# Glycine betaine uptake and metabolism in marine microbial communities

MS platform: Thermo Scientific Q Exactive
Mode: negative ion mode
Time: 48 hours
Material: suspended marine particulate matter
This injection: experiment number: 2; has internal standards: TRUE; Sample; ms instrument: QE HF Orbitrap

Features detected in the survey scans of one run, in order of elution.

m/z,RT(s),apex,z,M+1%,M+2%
121.0508,1160,7.7e5,-,-,-
159.0668,1160,5.0e5,-,-,-
119.0240,1160,2.9e5,-,-,-
166.0614,1160,2.3e5,-,-,-
96.0079,1160,1.7e5,-,-,-
80.9639,1163,7.7e5,-,-,-
60.9789,1163,2.0e5,-,-,-
214.0815,1163,1.8e5,-,-,-
61.0268,1164,3.0e5,-,-,-
72.0079,1164,1.9e5,-,-,-
111.0552,1165,3.7e5,-,-,-
63.9994,1165,2.0e5,-,-,-
60.9736,1165,1.6e5,-,-,-
122.0348,1166,7.1e5,-,-,-
65.9972,1166,3.0e5,-,-,-
148.0507,1167,8.1e5,-,-,-
92.0242,1167,7.5e5,-,-,-
175.0618,1167,4.7e5,-,-,-
107.0239,1167,4.1e5,-,-,-
177.0774,1167,3.9e5,-,-,-
124.0505,1167,3.9e5,-,-,-
133.0509,1167,3.9e5,-,-,-
110.0348,1167,3.8e5,-,-,-
108.0191,1167,3.6e5,-,-,-
97.0395,1167,3.4e5,-,-,-
67.0289,1167,2.2e5,-,-,-
113.0345,1167,2.1e5,-,-,-
152.0456,1167,2.0e5,-,-,-
69.0081,1167,1.8e5,-,-,-
140.0455,1167,1.7e5,-,-,-
134.0714,1167,1.5e5,-,-,-
164.0821,1167,1.3e5,-,-,-
244.9034,1167,1.3e5,-,-,-
112.9981,1167,1.1e5,-,-,-
241.0841,1167,1.0e5,-,-,-
100.0392,1168,1.7e5,-,-,-
96.0555,1168,1.7e5,-,-,-
135.0302,1168,1.2e5,-,-,-
225.0890,1168,1.2e5,-,-,-
98.0347,1168,9.9e4,-,-,-
265.9100,1168,1.1e5,-,-,-
129.0911,1169,1.6e5,-,-,-
134.9808,1169,1.3e5,-,-,-
105.9347,1169,1.1e5,-,-,-
162.0775,1169,9.7e4,-,-,-
162.9592,1170,1.3e5,-,-,-
227.8810,1171,1.9e5,-,-,-
141.0004,1171,1.2e5,-,-,-
139.0502,1172,1.4e5,-,-,-
190.9743,1173,1.2e5,-,-,-
61.9980,1174,2.4e5,-,-,-
339.9043,1175,1.4e5,-,-,-
80.0105,1175,1.4e5,-,-,-
133.9841,1175,1.0e5,-,-,-
128.0342,1175,9.2e4,-,-,-
60.8695,1176,4.3e5,-,-,-
216.0887,1176,3.0e5,-,-,-
101.0344,1176,1.4e5,-,-,-
248.9222,1176,9.0e4,-,-,-
193.0724,1177,1.1e5,-,-,-
66.0085,1178,8.7e5,-,-,-
82.0286,1178,7.6e5,-,-,-
107.0239,1178,5.9e5,-,-,-
162.0664,1178,4.3e5,-,-,-
93.0082,1178,3.9e5,-,-,-
61.0033,1178,3.2e5,-,-,-
69.0082,1178,3.1e5,-,-,-
166.0614,1178,2.4e5,-,-,-
113.0345,1178,2.1e5,-,-,-
76.9867,1178,2.1e5,-,-,-
184.0621,1178,2.0e5,-,-,-
67.0289,1178,1.8e5,-,-,-
127.0502,1178,1.8e5,-,-,-
88.0028,1178,1.4e5,-,-,-
112.0392,1178,1.2e5,-,-,-
85.0283,1178,9.2e4,-,-,-
117.0185,1179,1.3e5,-,-,-
232.9239,1179,1.1e5,-,-,-
94.9794,1180,7.2e5,-,-,-
123.9009,1180,1.3e5,-,-,-
183.0667,1180,1.0e5,-,-,-
60.8695,1182,6.2e5,-,-,-
61.0173,1184,5.3e5,-,-,-
90.0085,1185,4.9e5,-,-,-
161.0824,1185,1.2e5,-,-,-
164.0820,1185,1.0e5,-,-,-
172.0621,1185,2.5e5,-,-,-
227.8771,1185,1.9e5,-,-,-
139.0503,1185,1.4e5,-,-,-
110.0430,1185,1.2e5,-,-,-
61.0165,1186,8.2e5,-,-,-
96.9686,1186,1.6e5,-,-,-
61.0094,1187,1.8e5,-,-,-
88.0391,1187,1.1e5,-,-,-
338.8965,1188,1.1e5,-,-,-
60.9741,1189,1.6e5,-,-,-
127.0502,1190,1.4e5,-,-,-
88.0028,1190,1.4e5,-,-,-
339.9041,1190,1.3e5,-,-,-
165.0773,1190,1.0e5,-,-,-
227.8801,1191,2.0e5,-,-,-
65.9972,1193,2.2e5,-,-,-
190.9743,1193,1.8e5,-,-,-
140.0456,1193,1.6e5,-,-,-
122.9664,1193,9.8e4,-,-,-
98.0348,1193,8.1e4,-,-,-
125.0346,1194,3.2e5,-,-,-
141.0005,1194,9.2e4,-,-,-
253.9026,1196,1.9e5,-,-,-
134.9808,1196,1.8e5,-,-,-
138.0186,1196,1.2e5,-,-,-
60.8695,1197,6.3e5,-,-,-
236.9148,1197,1.0e5,-,-,-
105.9347,1199,1.4e5,-,-,-
165.0185,1199,8.2e4,-,-,-
203.9284,1200,1.4e5,-,-,-
171.1382,1200,1.3e5,-,-,-
115.0389,1201,1.2e5,-,-,-
173.9767,1201,8.2e4,-,-,-
222.9145,1202,2.0e5,-,-,-
222.9297,1202,1.3e5,-,-,-
63.9994,1202,1.4e5,-,-,-
223.9245,1202,8.9e4,-,-,-
61.0037,1203,2.5e5,-,-,-
60.9791,1203,1.7e5,-,-,-
244.9034,1203,1.4e5,-,-,-
129.0295,1203,1.2e5,-,-,-
119.0603,1206,1.2e5,-,-,-
61.0267,1207,2.5e5,-,-,-
256.8905,1207,9.8e4,-,-,-
105.0446,1208,8.8e5,-,-,-
122.0349,1208,8.4e5,-,-,-
157.0511,1208,6.0e5,-,-,-
133.0509,1208,5.0e5,-,-,-
144.0557,1208,2.8e5,-,-,-
116.0243,1208,2.5e5,-,-,-
164.0457,1208,2.5e5,-,-,-
146.0714,1208,2.4e5,-,-,-
173.0825,1208,2.1e5,-,-,-
201.0776,1208,2.0e5,-,-,-
135.0554,1208,1.9e5,-,-,-
210.0780,1208,1.8e5,-,-,-
150.0300,1208,1.8e5,-,-,-
151.0503,1208,1.6e5,-,-,-
110.0430,1208,1.6e5,-,-,-
196.0624,1208,1.5e5,-,-,-
174.0666,1208,1.5e5,-,-,-
127.0502,1208,1.4e5,-,-,-
200.0573,1208,1.4e5,-,-,-
162.9592,1208,1.3e5,-,-,-
286.8886,1208,1.3e5,-,-,-
94.0286,1208,1.2e5,-,-,-
188.0570,1208,1.2e5,-,-,-
161.0824,1208,9.8e4,-,-,-
118.0400,1209,6.6e5,-,-,-
124.0505,1209,5.8e5,-,-,-
90.0085,1209,5.6e5,-,-,-
107.0239,1209,5.1e5,-,-,-
175.0618,1209,4.7e5,-,-,-
108.0191,1209,4.6e5,-,-,-
65.9972,1209,4.5e5,-,-,-
162.0664,1209,4.5e5,-,-,-
111.0552,1209,4.2e5,-,-,-
187.0619,1209,3.7e5,-,-,-
97.0395,1209,3.6e5,-,-,-
125.0345,1209,3.6e5,-,-,-
93.0082,1209,3.5e5,-,-,-
147.0666,1209,3.4e5,-,-,-
121.0396,1209,3.3e5,-,-,-
152.0456,1209,3.0e5,-,-,-
149.0459,1209,2.9e5,-,-,-
202.0729,1209,2.9e5,-,-,-
172.0621,1209,2.6e5,-,-,-
113.0345,1209,2.5e5,-,-,-
216.0887,1209,2.4e5,-,-,-
134.0713,1209,2.3e5,-,-,-
138.0298,1209,2.3e5,-,-,-
146.0350,1209,2.1e5,-,-,-
123.0188,1209,2.0e5,-,-,-
96.0555,1209,1.8e5,-,-,-
184.0621,1209,1.8e5,-,-,-
158.0463,1209,1.6e5,-,-,-
213.0886,1209,1.5e5,-,-,-
139.0502,1209,1.5e5,-,-,-
228.0888,1209,1.4e5,-,-,-
120.0192,1209,1.4e5,-,-,-
193.0724,1209,1.3e5,-,-,-
100.0029,1209,1.2e5,-,-,-
203.0933,1209,1.2e5,-,-,-
315.8838,1209,1.0e5,-,-,-
114.9351,1210,1.4e5,-,-,-
60.9667,1211,9.2e5,-,-,-
66.0085,1211,7.2e5,-,-,-
61.0268,1211,2.7e5,-,-,-
67.0290,1211,2.0e5,-,-,-
156.9422,1212,3.1e5,-,-,-
61.0052,1214,2.2e5,-,-,-
138.0186,1214,1.2e5,-,-,-
214.9334,1215,1.1e5,-,-,-
61.0061,1216,2.3e5,-,-,-
84.0191,1216,1.5e5,-,-,-
101.0232,1217,1.4e5,-,-,-
96.9686,1217,1.3e5,-,-,-
104.0242,1217,9.9e4,-,-,-
123.9010,1217,8.5e4,-,-,-
69.0081,1218,1.8e5,-,-,-
108.0385,1218,1.5e5,-,-,-
160.0620,1218,1.4e5,-,-,-
120.0191,1218,1.2e5,-,-,-
165.0186,1218,1.0e5,-,-,-
165.0774,1219,1.0e5,-,-,-
90.0085,1219,4.6e5,-,-,-
179.0565,1219,1.7e5,-,-,-
89.0133,1219,1.5e5,-,-,-
161.0826,1219,1.3e5,-,-,-
203.0932,1219,1.0e5,-,-,-
255.0999,1221,1.1e5,-,-,-
164.0821,1221,7.9e4,-,-,-
80.0105,1223,1.1e5,-,-,-
63.9994,1224,1.5e5,-,-,-
141.0004,1224,1.3e5,-,-,-
244.9034,1225,1.2e5,-,-,-
248.9221,1225,1.0e5,-,-,-
60.8695,1227,5.8e5,-,-,-
148.9609,1227,3.8e5,-,-,-
203.9285,1228,1.2e5,-,-,-
88.0028,1228,1.0e5,-,-,-
61.0044,1229,2.0e5,-,-,-
132.9833,1230,4.0e5,-,-,-
256.9109,1230,2.6e5,-,-,-
247.9121,1230,1.1e5,-,-,-
314.8816,1230,9.3e4,-,-,-
164.0820,1231,1.2e5,-,-,-
188.0570,1231,8.1e4,-,-,-
96.0555,1231,7.8e4,-,-,-
157.0115,1232,1.0e5,-,-,-
162.9592,1232,8.2e4,-,-,-
101.0344,1235,1.1e5,-,-,-
60.9735,1236,1.5e5,-,-,-
76.9687,1236,1.1e5,-,-,-
107.0370,1236,1.0e5,-,-,-
61.0165,1237,7.4e5,-,-,-
60.9786,1237,2.0e5,-,-,-
129.0911,1237,1.4e5,-,-,-
134.9809,1237,1.2e5,-,-,-
61.0267,1238,2.9e5,-,-,-
60.9781,1238,1.8e5,-,-,-
117.0185,1239,1.1e5,-,-,-
187.0617,1240,3.3e5,-,-,-
108.0385,1240,1.8e5,-,-,-
133.0590,1240,1.8e5,-,-,-
134.0714,1240,1.5e5,-,-,-
138.0187,1240,1.2e5,-,-,-
128.0342,1240,1.2e5,-,-,-
151.0504,1240,1.2e5,-,-,-
60.8695,1241,6.9e5,-,-,-
150.9585,1241,7.5e4,-,-,-
315.8839,1242,1.6e5,-,-,-
228.0887,1242,9.5e4,-,-,-
245.9139,1243,1.1e5,-,-,-
204.0888,1243,9.7e4,-,-,-
69.0081,1245,2.2e5,-,-,-
76.9868,1245,1.6e5,-,-,-
108.0555,1245,1.6e5,-,-,-
203.0932,1245,1.5e5,-,-,-
176.0459,1245,1.3e5,-,-,-
94.0035,1245,1.3e5,-,-,-
214.9334,1245,1.1e5,-,-,-
164.0821,1245,1.1e5,-,-,-
160.0621,1246,1.1e5,-,-,-
116.0243,1251,2.9e5,-,-,-
96.0555,1251,1.8e5,-,-,-
89.0133,1251,1.6e5,-,-,-
203.9284,1251,1.5e5,-,-,-
61.0099,1251,1.3e5,-,-,-
162.0777,1251,9.9e4,-,-,-
166.0535,1253,1.3e5,-,-,-
249.9702,1253,1.1e5,-,-,-
210.0782,1254,1.6e5,-,-,-
188.0572,1254,1.3e5,-,-,-
133.0590,1254,1.2e5,-,-,-
138.0187,1254,1.2e5,-,-,-
248.9221,1254,1.3e5,-,-,-
183.0670,1254,1.0e5,-,-,-
141.0005,1256,1.4e5,-,-,-
174.0778,1256,1.4e5,-,-,-
114.9351,1256,1.3e5,-,-,-
129.0296,1256,1.1e5,-,-,-
80.0105,1256,1.1e5,-,-,-
115.0138,1256,9.9e4,-,-,-
232.0839,1256,7.5e4,-,-,-
150.0664,1258,6.1e5,-,-,-
184.0622,1258,1.5e5,-,-,-
146.0544,1258,1.4e5,-,-,-
108.0555,1258,1.3e5,-,-,-
164.0822,1258,9.5e4,-,-,-
189.0775,1259,4.1e5,-,-,-
214.0807,1259,2.1e5,-,-,-
112.9980,1259,8.4e4,-,-,-
159.0667,1260,5.0e5,-,-,-
186.0779,1260,3.8e5,-,-,-
160.0508,1260,2.5e5,-,-,-
201.0777,1260,2.4e5,-,-,-
225.0891,1260,1.8e5,-,-,-
134.0713,1260,1.8e5,-,-,-
191.0933,1260,1.4e5,-,-,-
200.0936,1260,1.3e5,-,-,-
154.0614,1260,1.1e5,-,-,-
151.0503,1260,1.0e5,-,-,-
156.0559,1260,8.6e4,-,-,-
228.0889,1261,1.8e5,-,-,-
120.0192,1261,1.3e5,-,-,-
346.8771,1261,1.2e5,-,-,-
135.0302,1261,1.2e5,-,-,-
158.0463,1261,1.1e5,-,-,-
105.9348,1262,8.7e4,-,-,-
161.0824,1263,2.0e5,-,-,-
63.9994,1263,1.9e5,-,-,-
203.0934,1263,1.5e5,-,-,-
188.0570,1263,1.2e5,-,-,-
107.0433,1264,4.2e5,-,-,-
110.0430,1264,1.5e5,-,-,-
185.0825,1264,1.3e5,-,-,-
61.0016,1265,8.0e5,-,-,-
66.0085,1265,5.8e5,-,-,-
76.0028,1265,2.9e5,-,-,-
60.9786,1265,2.2e5,-,-,-
188.9538,1265,2.0e5,-,-,-
61.0165,1266,8.7e5,-,-,-
61.0045,1266,2.5e5,-,-,-
239.9237,1266,1.6e5,-,-,-
60.8694,1267,4.6e5,-,-,-
61.0358,1267,3.0e5,-,-,-
60.9568,1267,2.7e5,-,-,-
203.9284,1267,1.3e5,-,-,-
122.9664,1267,9.9e4,-,-,-
88.0028,1268,1.4e5,-,-,-
205.0727,1269,1.3e5,-,-,-
129.0296,1269,1.0e5,-,-,-
177.0774,1270,3.2e5,-,-,-
60.9735,1270,1.7e5,-,-,-
112.0393,1270,1.5e5,-,-,-
165.0775,1270,1.1e5,-,-,-
61.0171,1271,7.7e5,-,-,-
61.0050,1271,2.0e5,-,-,-
89.0232,1271,1.0e5,-,-,-
245.9138,1272,1.2e5,-,-,-
248.9222,1272,9.0e4,-,-,-
128.0343,1273,1.2e5,-,-,-
134.9809,1274,1.1e5,-,-,-
206.9520,1275,2.3e5,-,-,-
96.9686,1275,1.5e5,-,-,-
67.0290,1276,2.3e5,-,-,-
100.9844,1277,3.6e5,-,-,-
61.0270,1277,2.9e5,-,-,-
184.0622,1278,1.7e5,-,-,-
161.0824,1278,1.1e5,-,-,-
216.0887,1279,2.2e5,-,-,-
94.9794,1280,6.4e5,-,-,-
227.8796,1280,1.9e5,-,-,-
253.9026,1280,1.5e5,-,-,-
244.9033,1280,1.0e5,-,-,-
101.0344,1281,1.5e5,-,-,-
144.0557,1282,2.4e5,-,-,-
200.0571,1282,1.4e5,-,-,-
232.0839,1282,1.3e5,-,-,-
114.9351,1282,1.3e5,-,-,-
214.9332,1282,1.2e5,-,-,-
137.0458,1282,1.1e5,-,-,-
108.0555,1283,1.2e5,-,-,-
141.0004,1283,1.0e5,-,-,-
133.9840,1283,1.0e5,-,-,-
162.9593,1283,9.8e4,-,-,-
61.0165,1285,6.8e5,-,-,-
198.0780,1287,2.8e5,-,-,-
265.9104,1287,2.2e5,-,-,-
230.1045,1287,1.1e5,-,-,-
94.9919,1288,2.5e5,-,-,-
61.0051,1288,1.9e5,-,-,-
165.0774,1288,1.8e5,-,-,-
248.9222,1288,1.2e5,-,-,-
80.9639,1289,8.2e5,-,-,-
61.0031,1289,2.7e5,-,-,-
227.8748,1289,1.7e5,-,-,-
191.0933,1289,1.5e5,-,-,-
225.0892,1289,1.3e5,-,-,-
213.0880,1289,8.4e4,-,-,-
163.0617,1290,8.1e5,-,-,-
61.0171,1290,5.3e5,-,-,-
133.0590,1290,1.6e5,-,-,-
338.8961,1290,9.9e4,-,-,-
105.9349,1290,8.9e4,-,-,-
